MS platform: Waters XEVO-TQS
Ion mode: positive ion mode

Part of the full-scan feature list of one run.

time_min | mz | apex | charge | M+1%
10.95 | 761.003 | 1.5e7 | - | -
10.95 | 488.133 | 1.4e7 | - | -
10.97 | 612.953 | 1.9e7 | - | -
10.99 | 388.656 | 1.7e7 | - | -
10.99 | 488.005 | 1.6e7 | - | -
11.01 | 613.017 | 1.9e7 | - | -
11.01 | 538.126 | 1.8e7 | - | -
11.01 | 326.369 | 1.5e7 | - | -
11.02 | 538.061 | 1.8e7 | - | -
11.02 | 326.305 | 1.3e7 | - | -
11.04 | 537.293 | 2.1e7 | - | -
11.04 | 537.485 | 2.0e7 | - | -
11.04 | 538.254 | 1.6e7 | - | -
11.04 | 326.241 | 1.4e7 | - | -
11.06 | 537.998 | 1.9e7 | - | -
11.06 | 834.738 | 1.4e7 | - | -
11.11 | 537.677 | 1.8e7 | - | -
11.13 | 542.670 | 1.6e7 | - | -
11.15 | 268.370 | 1.5e7 | - | -
11.15 | 834.674 | 1.5e7 | - | -
11.17 | 537.869 | 2.0e7 | - | -
11.17 | 613.145 | 1.9e7 | - | -
11.18 | 612.825 | 1.9e7 | - | -
11.18 | 460.543 | 1.7e7 | - | -
11.18 | 542.606 | 1.7e7 | - | -
11.18 | 760.619 | 1.6e7 | - | -
11.20 | 268.050 | 1.5e7 | - | -
11.20 | 402.163 | 1.4e7 | - | -
11.20 | 402.291 | 1.4e7 | - | -
11.25 | 760.747 | 1.6e7 | - | -
11.25 | 613.273 | 1.5e7 | - | -
11.29 | 334.756 | 1.5e7 | - | -
11.29 | 267.986 | 1.4e7 | - | -
11.29 | 488.453 | 1.3e7 | - | -
11.31 | 612.889 | 1.9e7 | - | -
11.31 | 761.003 | 1.5e7 | - | -
11.31 | 831.346 | 1.3e7 | - | -
11.36 | 760.555 | 1.5e7 | - | -
11.36 | 516.746 | 1.4e7 | - | -
11.36 | 613.337 | 1.3e7 | - | -
11.38 | 402.355 | 1.5e7 | - | -
11.39 | 538.190 | 1.7e7 | - | -
11.41 | 268.242 | 1.6e7 | - | -
11.41 | 760.683 | 1.5e7 | - | -
11.43 | 537.934 | 1.8e7 | - | -
11.47 | 488.197 | 1.4e7 | - | -
11.50 | 402.035 | 1.3e7 | - | -
11.52 | 542.606 | 1.5e7 | - | -
11.55 | 268.370 | 1.5e7 | - | -
11.57 | 488.261 | 1.5e7 | - | -
11.57 | 326.305 | 1.3e7 | - | -
11.59 | 326.369 | 1.5e7 | - | -
11.61 | 570.003 | 1.4e7 | - | -
11.62 | 268.306 | 1.6e7 | - | -
11.64 | 538.254 | 1.5e7 | - | -
11.64 | 760.619 | 1.4e7 | - | -
11.66 | 488.069 | 1.4e7 | - | -
11.69 | 488.325 | 1.5e7 | - | -
11.69 | 402.291 | 1.4e7 | - | -
11.75 | 516.746 | 1.3e7 | - | -
11.78 | 570.771 | 1.3e7 | - | -
11.78 | 760.747 | 1.3e7 | - | -
11.87 | 538.190 | 1.3e7 | - | -
11.89 | 760.811 | 1.3e7 | - | -
11.89 | 387.760 | 1.2e7 | - | -
11.91 | 516.746 | 1.3e7 | - | -
11.92 | 157.935 | 1.3e7 | - | -
11.92 | 834.482 | 1.3e7 | - | -
11.92 | 760.875 | 1.3e7 | - | -
11.96 | 537.421 | 1.3e7 | - | -
12.01 | 239.754 | 1.4e7 | - | -
12.03 | 488.389 | 1.5e7 | - | -
12.03 | 268.434 | 1.4e7 | - | -
12.03 | 488.517 | 1.3e7 | - | -
12.10 | 537.805 | 1.4e7 | - | -
12.10 | 326.369 | 1.3e7 | - | -
12.12 | 834.418 | 1.4e7 | - | -
12.14 | 402.419 | 1.5e7 | - | -
12.17 | 760.747 | 1.3e7 | - | -
12.21 | 687.203 | 1.4e7 | - | -
12.22 | 402.163 | 1.6e7 | - | -
12.22 | 402.355 | 1.4e7 | - | -
12.24 | 387.760 | 1.5e7 | - | -
12.31 | 402.483 | 1.4e7 | - | -
12.35 | 570.707 | 1.5e7 | - | -
12.36 | 542.606 | 1.5e7 | - | -
12.36 | 757.355 | 1.5e7 | - | -
12.38 | 326.241 | 1.3e7 | - | -
12.40 | 541.902 | 1.8e7 | - | -
12.40 | 268.242 | 1.4e7 | - | -
12.44 | 570.067 | 1.5e7 | - | -
12.45 | 334.756 | 1.7e7 | - | -
12.45 | 760.683 | 1.3e7 | - | -
12.47 | 239.754 | 1.7e7 | - | -
12.51 | 326.369 | 1.6e7 | - | -
12.51 | 268.178 | 1.5e7 | - | -
12.52 | 268.114 | 1.7e7 | - | -
12.54 | 326.433 | 1.5e7 | - | -
12.58 | 157.743 | 2.1e7 | - | -
12.58 | 387.760 | 1.7e7 | - | -
